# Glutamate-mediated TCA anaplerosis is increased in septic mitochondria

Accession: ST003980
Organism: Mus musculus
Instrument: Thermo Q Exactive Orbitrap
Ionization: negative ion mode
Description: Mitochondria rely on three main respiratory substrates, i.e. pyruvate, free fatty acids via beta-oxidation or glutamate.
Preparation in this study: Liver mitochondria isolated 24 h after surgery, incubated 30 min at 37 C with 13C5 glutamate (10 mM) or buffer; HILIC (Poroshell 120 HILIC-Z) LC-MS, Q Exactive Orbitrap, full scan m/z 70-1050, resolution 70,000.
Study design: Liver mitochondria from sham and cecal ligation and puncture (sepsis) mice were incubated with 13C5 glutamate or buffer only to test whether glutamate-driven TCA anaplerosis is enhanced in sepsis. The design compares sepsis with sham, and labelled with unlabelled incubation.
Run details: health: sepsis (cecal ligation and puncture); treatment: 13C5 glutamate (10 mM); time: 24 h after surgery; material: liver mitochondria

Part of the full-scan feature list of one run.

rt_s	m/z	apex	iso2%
111	208.060	7.6e5	-
111	263.036	7.5e5	-
111	116.072	6.7e5	-
111	423.113	4.4e5	-
111	113.025	3.2e5	-
111	79.958	3.2e5	-
111	192.973	2.8e5	-
111	632.185	2.8e5	-
112	181.010	3.2e6	22
112	417.138	7.2e5	10
112	328.066	2.1e5	-
113	221.025	4.1e6	-
114	142.991	4.6e5	-
114	166.994	3.9e5	-
114	102.976	1.1e6	-
114	140.995	4.4e5	-
114	291.989	2.2e5	-
115	483.135	7.8e5	-
116	258.988	2.1e5	-
116	207.010	6.5e5	-
117	267.147	7.3e5	-
119	230.115	2.7e5	-
119	138.999	3.9e5	-
124	212.075	5.2e6	-
124	203.104	7.7e5	-
124	114.056	6.6e5	-
125	179.015	2.9e6	-
125	148.044	1.1e6	-
125	164.999	4.1e5	-
125	249.979	3.4e5	-
125	256.992	2.9e5	-
128	342.113	4.5e6	-
128	341.099	2.1e5	-
128	683.225	3.4e6	6
129	212.076	5.2e6	-
133	212.076	5.1e6	-
133	244.131	7.0e5	-
136	258.147	6.3e5	-
136	205.066	3.0e5	-
137	208.061	4.0e5	-
137	320.174	2.4e5	-
139	130.088	2.6e6	-
140	181.010	1.4e6	-
143	208.071	3.0e5	-
145	208.060	3.6e5	-
148	173.093	9.4e5	-
148	267.099	2.3e5	-
148	251.104	3.8e5	-
148	208.071	3.0e5	-
149	212.076	5.2e6	-
149	79.957	4.5e5	-
152	472.205	5.6e5	-
155	159.103	1.3e6	-
155	121.030	9.0e5	-
155	89.025	6.4e5	-
155	79.957	4.3e5	-
155	208.061	3.7e5	-
158	79.957	3.6e5	-
160	208.071	2.9e5	-
162	180.067	3.1e6	-
162	208.061	3.0e5	-
164	212.076	5.0e6	-
164	243.063	5.3e5	-
166	452.136	1.3e6	-
166	208.071	2.4e5	-
167	361.142	2.6e5	-
168	279.040	2.2e5	35
168	453.139	2.3e5	-
172	283.165	2.4e5	-
173	79.957	3.3e5	-
174	187.109	3.3e6	-
174	212.091	1.1e6	-
174	231.136	4.6e5	-
174	208.061	2.9e5	-
176	217.120	3.2e6	-
176	141.017	3.2e6	-
176	173.093	7.9e5	-
176	79.957	3.2e5	-
176	151.026	2.1e5	-
180	212.076	5.3e6	-
182	208.061	2.9e5	-
185	208.060	2.6e5	-
185	240.136	2.4e5	-
186	208.071	2.5e5	-
187	141.017	3.9e6	-
187	244.131	5.4e5	-
187	203.104	3.5e5	-
187	208.071	2.4e5	-
188	148.041	9.2e5	-
188	79.957	3.0e5	-
188	208.061	2.9e5	-
188	144.067	2.5e5	-
190	201.125	3.7e5	-
190	232.976	2.2e5	-
191	141.017	4.0e6	-
191	159.103	1.1e6	-
191	127.015	9.3e5	-
192	141.017	2.9e6	-
195	208.071	2.5e5	-
196	219.081	6.2e5	-
201	208.071	2.5e5	-
205	127.015	9.6e5	-
205	122.025	7.6e5	-
205	136.041	3.8e5	-
205	79.957	3.1e5	-
205	235.076	4.1e5	-
205	118.030	3.2e5	-
205	208.060	3.2e5	-
206	94.030	7.2e5	-
208	99.009	2.2e5	-
211	141.017	3.9e6	-
211	208.071	2.2e5	-
212	201.026	3.8e5	-
212	116.929	2.2e5	-
213	127.002	7.7e5	-
214	217.004	1.1e6	-
214	99.009	2.5e5	-
216	141.017	4.3e6	-
217	214.182	2.1e5	-
218	244.131	1.2e6	2
218	156.103	9.5e5	-
218	141.017	3.9e6	-
219	209.071	1.7e6	5
220	99.009	2.4e5	-
220	79.957	1.3e6	-
220	140.108	7.1e5	-
220	372.072	2.2e5	-
221	276.053	5.1e5	-
221	453.204	3.1e5	-
221	209.063	2.2e6	-
221	93.972	2.1e5	-
222	102.976	1.8e6	-
222	114.056	5.7e5	-
222	79.957	4.6e6	-
222	207.193	3.5e5	-
223	670.173	3.0e5	20
224	101.025	5.6e5	-
224	156.103	8.8e5	-
224	328.066	2.6e5	-
225	114.056	5.4e5	-
225	146.025	3.7e5	-
225	208.060	3.1e6	-
225	156.013	7.1e5	-
225	208.057	6.9e5	-
226	159.103	6.2e5	-
226	441.116	4.1e5	-
226	93.973	3.0e5	-
226	127.015	6.1e5	-
226	134.047	5.4e5	-
227	208.049	4.8e5	-
227	208.081	3.4e5	-
228	209.073	3.2e5	-
229	81.953	2.3e5	-
229	251.104	2.3e5	-
231	208.060	4.5e6	-
231	417.127	3.9e5	-
231	93.972	3.6e5	-
232	148.041	9.0e5	-
232	156.013	6.6e5	-
232	122.025	5.0e5	-
233	292.042	4.4e5	-
233	417.132	3.6e5	-
234	208.061	5.1e6	-
234	159.103	5.7e5	-
234	207.193	5.1e5	-
236	206.050	6.4e5	-
236	134.047	5.4e5	-
236	93.972	5.9e5	-
237	419.143	6.9e5	-
237	127.015	6.2e5	-
237	81.953	3.7e5	-
238	546.290	2.4e6	-
238	211.064	2.4e6	-
238	208.943	4.8e5	-
240	206.050	6.8e5	-
241	222.045	5.4e5	-
241	207.194	5.3e5	-
241	211.072	4.4e5	-
241	238.040	2.4e5	-
241	81.953	3.6e5	-
241	212.065	2.7e5	-
243	419.134	3.5e6	4
243	207.659	2.6e5	-
243	208.474	2.3e5	-
243	208.108	2.3e5	-
243	417.153	2.1e5	-
243	121.030	6.3e5	-
243	547.294	5.8e5	-
243	81.953	2.2e5	-
244	140.108	8.5e5	-
244	206.050	6.9e5	-
244	159.103	5.6e5	-
244	101.024	5.4e5	-
244	548.286	2.7e5	-
244	208.073	2.9e6	-
245	440.124	6.8e5	-
245	209.065	3.2e6	-
245	156.013	7.4e5	-
246	211.064	2.1e6	-
246	81.953	2.5e5	-
